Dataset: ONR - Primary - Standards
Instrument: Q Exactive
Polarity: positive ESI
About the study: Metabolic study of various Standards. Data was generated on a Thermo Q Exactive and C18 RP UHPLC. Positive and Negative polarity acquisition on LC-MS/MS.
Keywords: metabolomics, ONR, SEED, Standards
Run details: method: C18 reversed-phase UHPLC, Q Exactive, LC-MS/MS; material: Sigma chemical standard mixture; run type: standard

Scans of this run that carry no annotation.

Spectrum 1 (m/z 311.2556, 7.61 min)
mz;Relative intensity
69.0703;8
70.9243;4
95.0855;10
97.1018;6
146.1391;8
227.2005;6
311.2559;100

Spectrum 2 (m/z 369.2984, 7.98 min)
mz;Relative intensity
91.9391;6
115.9916;6
324.3270;8
369.2971;100

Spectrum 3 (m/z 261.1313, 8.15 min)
mz;Relative intensity
58.0657;6
119.9098;6
227.0495;6
261.1314;100

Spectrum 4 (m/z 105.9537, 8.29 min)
mz;Relative intensity
53.0088;5
64.9278;100
66.0343;8

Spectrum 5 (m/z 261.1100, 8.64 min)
mz;Relative intensity
85.0213;14
128.8499;16
133.1278;15
261.1085;100

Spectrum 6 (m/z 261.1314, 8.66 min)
mz;Relative intensity
94.8965;4
174.9276;4
249.7264;4
261.1312;100

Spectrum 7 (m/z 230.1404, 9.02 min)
mz;Relative intensity
58.0657;22
92.9624;6
148.0872;28
230.1425;100

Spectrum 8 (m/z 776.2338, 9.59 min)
mz;Relative intensity
73.0472;52
91.0575;100
167.0558;33
223.0638;33
225.0431;29
285.0095;58
299.0618;69
355.0705;81
359.0293;50
371.1018;22

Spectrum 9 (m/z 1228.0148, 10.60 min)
mz;Relative intensity
281.2956;33
282.2791;100
299.3054;34
309.3267;35
310.3105;95
327.3355;23
565.5652;31
777.0657;7

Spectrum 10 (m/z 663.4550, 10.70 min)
mz;Relative intensity
57.0704;20
280.8356;6
327.0775;31
363.8800;7
383.1417;64
439.2041;74
495.2671;100
496.2682;21
551.3281;44
607.3949;7

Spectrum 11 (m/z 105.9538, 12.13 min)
mz;Relative intensity
64.9277;100
64.9552;14
97.0075;21
